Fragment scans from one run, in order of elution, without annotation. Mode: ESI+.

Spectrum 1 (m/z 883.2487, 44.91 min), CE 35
794.041;100
556.121;43
575.555;41
636.472;41
562.998;37
655.449;27
731.015;26
737.307;21
577.453;21
664.225;21
816.456;21
615.650;18
600.369;15
678.607;15
278.998;13
541.528;13
550.122;11
790.585;10

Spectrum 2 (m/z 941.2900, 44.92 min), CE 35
888.005;100
529.308;72
426.838;33
777.136;29
760.595;27
811.075;25
631.247;21
674.951;20
867.702;17
617.012;15
896.846;13
922.637;12
714.371;12
571.064;9
779.423;9
690.946;6
526.025;4

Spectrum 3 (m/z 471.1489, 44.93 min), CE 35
223.134;100
453.060;44
389.264;42
205.163;27
427.082;23
454.263;17
306.963;16
380.232;13
288.912;13
224.240;13
385.267;10
435.110;10
163.084;10
179.043;9
309.150;8
428.206;8
379.163;7
144.866;5

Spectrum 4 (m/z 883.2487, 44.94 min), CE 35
721.699;100
577.310;64
866.245;54
708.953;46
838.846;28
821.574;20
616.313;19
485.278;14
624.392;14
435.370;13
837.906;11
720.060;11
526.232;8
750.572;6

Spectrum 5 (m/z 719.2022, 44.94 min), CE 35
675.486;100
542.404;95
677.478;78
700.387;57
534.307;39
657.223;39
512.076;27
561.550;20
389.450;18

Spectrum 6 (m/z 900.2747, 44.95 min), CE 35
609.851;100
718.560;95
651.515;83
519.179;74
723.199;51
736.726;41
813.140;33
803.300;24
658.265;15
318.238;13
881.265;13
820.334;11

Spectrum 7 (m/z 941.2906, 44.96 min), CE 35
528.960;100
613.006;63
509.218;48
350.140;45
306.759;32
777.216;32
612.196;30
748.748;29
923.517;28
629.561;27
719.642;24
491.313;21
759.243;21
692.147;13
741.176;10
794.634;9

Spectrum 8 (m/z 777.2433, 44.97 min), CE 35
733.511;100
732.240;21
270.005;19
315.267;17
748.509;17
506.984;15
703.686;14
704.999;14
559.109;12
601.603;12
489.574;10
507.596;9
741.080;9
624.125;8
597.351;7
749.631;6
558.292;6
730.562;6

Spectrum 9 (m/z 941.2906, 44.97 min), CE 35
899.008;100
364.996;60
778.179;57
694.376;53
924.442;44
765.660;40
923.384;40
770.579;38
852.810;36
530.271;34
570.170;34
693.429;33
906.815;32
452.169;31
613.143;30
904.691;28
509.294;22
633.075;21

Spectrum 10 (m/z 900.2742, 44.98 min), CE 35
728.684;100
720.146;58
750.441;43
465.983;40
271.240;38
520.199;30
882.563;28
724.659;23
401.061;20
527.289;20
749.502;18

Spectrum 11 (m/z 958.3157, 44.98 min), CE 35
765.504;100
524.803;69
796.196;64
939.431;59
631.592;54
940.342;39
639.757;31
282.834;12

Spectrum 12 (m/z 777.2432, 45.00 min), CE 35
759.342;100
733.491;62
542.375;36
528.259;29
506.007;28
450.344;24
507.295;20
271.316;19
727.507;19
384.385;17
632.205;16
629.286;14
597.589;14
687.682;12
357.158;12
475.554;10
691.250;9
256.099;8

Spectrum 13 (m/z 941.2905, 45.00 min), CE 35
924.234;100
613.064;67
905.931;55
915.056;53
898.730;49
364.910;47
348.227;46
721.410;43
675.312;40
779.407;38
766.440;38
777.968;26
760.286;25
509.186;24
623.541;20
510.111;16
891.447;13
427.218;13

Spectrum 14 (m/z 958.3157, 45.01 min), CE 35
795.675;100
487.177;60
799.352;50
321.833;30
525.288;23
940.787;23
695.834;20
359.111;19
926.394;18
764.693;17
782.880;15

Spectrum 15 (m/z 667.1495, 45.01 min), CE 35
287.086;100
535.117;61
648.300;5
581.105;5
449.156;4
491.325;4
622.246;3
419.180;2

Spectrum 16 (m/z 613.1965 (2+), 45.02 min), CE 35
595.295;100
594.379;49
317.642;28
556.289;18
316.586;17
576.348;15
581.269;15
585.382;15
436.552;14
412.162;13
577.173;13
492.662;12
466.300;12
569.348;11
460.233;11
289.348;10
303.073;9
413.359;9

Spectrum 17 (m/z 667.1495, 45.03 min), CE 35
287.086;100
535.227;59
449.121;7
648.312;6
581.150;5
622.367;3
491.302;3
649.258;3

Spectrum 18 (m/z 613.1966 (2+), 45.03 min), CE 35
595.325;100
434.214;85
594.584;55
568.634;35
569.812;34
576.968;30
317.416;28
450.831;27
551.851;26
287.108;23
414.649;22
347.055;22
429.955;22
480.196;18
417.419;17
360.509;17
445.386;17
596.488;17

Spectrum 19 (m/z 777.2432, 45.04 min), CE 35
760.288;100
558.139;94
734.750;80
634.657;61
716.300;56
507.493;52
559.189;51
687.642;40
470.476;40
506.606;40
560.172;36
489.416;35
475.279;32
656.250;32
272.337;21
601.585;20
733.679;11

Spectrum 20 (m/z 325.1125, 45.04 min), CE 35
268.138;100
269.226;10
212.115;4

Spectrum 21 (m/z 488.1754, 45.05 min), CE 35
471.194;100
471.888;76
444.865;27
470.265;19
479.910;18
309.256;15
240.142;13
313.267;13
461.435;12
418.320;11
398.350;10
457.762;9
324.959;9
356.268;9
335.087;8
289.864;8
341.201;8
326.169;8

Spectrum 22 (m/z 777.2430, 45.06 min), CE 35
288.058;100
723.419;90
364.179;84
601.381;67
270.307;51
761.275;50
654.362;50
760.253;40
742.400;40
462.400;39
602.908;28
506.393;27

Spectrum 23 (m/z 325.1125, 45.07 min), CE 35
268.177;100
269.191;10
212.180;4

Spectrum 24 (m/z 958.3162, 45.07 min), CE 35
839.647;100
633.519;92
915.781;79
656.341;73
770.502;69
931.522;68
712.810;57
271.235;50
669.740;48
526.217;46
766.389;31
894.083;20
589.229;18
419.826;17
385.077;14
649.426;13
748.071;12
424.711;11

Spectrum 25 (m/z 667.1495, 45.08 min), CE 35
287.117;100
535.151;56
536.162;18
288.122;18
449.170;5
581.071;4
649.282;4
491.193;3

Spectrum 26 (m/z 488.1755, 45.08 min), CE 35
471.428;100
472.050;48
240.803;27
307.221;23
469.944;15
290.179;14
309.224;13
411.214;13
474.581;10
357.432;9
453.080;8
462.375;7
431.494;7
460.297;6
441.192;6
423.316;6
174.179;6
448.462;6

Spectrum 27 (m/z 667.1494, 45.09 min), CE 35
287.124;100
535.165;57
536.233;18
288.198;16
581.153;5
449.096;4
649.291;3
491.143;3
419.193;2

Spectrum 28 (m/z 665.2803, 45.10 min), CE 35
647.390;100
621.335;57
464.273;44
585.272;14
508.219;13
629.189;12
603.422;6
315.168;5
299.162;5
490.354;4
401.199;3
611.264;2

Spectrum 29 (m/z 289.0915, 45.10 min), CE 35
144.970;100
270.931;91
126.940;83
187.024;73
252.922;47
109.024;23
169.011;15
261.285;7
99.001;6
163.049;6
243.098;5
215.027;4
126.036;4
205.041;4
103.021;4
85.044;4
229.064;3
198.913;3

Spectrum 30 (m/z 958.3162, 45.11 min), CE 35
777.082;100
526.359;75
778.626;65
647.629;61
797.032;50
560.304;45
915.496;42
805.252;39
646.842;31
519.115;31
795.513;29
579.647;23
361.094;19
558.283;15
942.350;13
673.088;11
941.381;11

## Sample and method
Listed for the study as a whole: Petroselinum crispum, blank sample
Instrument: LTQ-FT (Thermo Fisher Scientific)
This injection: cultivar: Paramount; tissue: shoot; organism: Petroselinum crispum
Title: LC-MS analysis of parsley
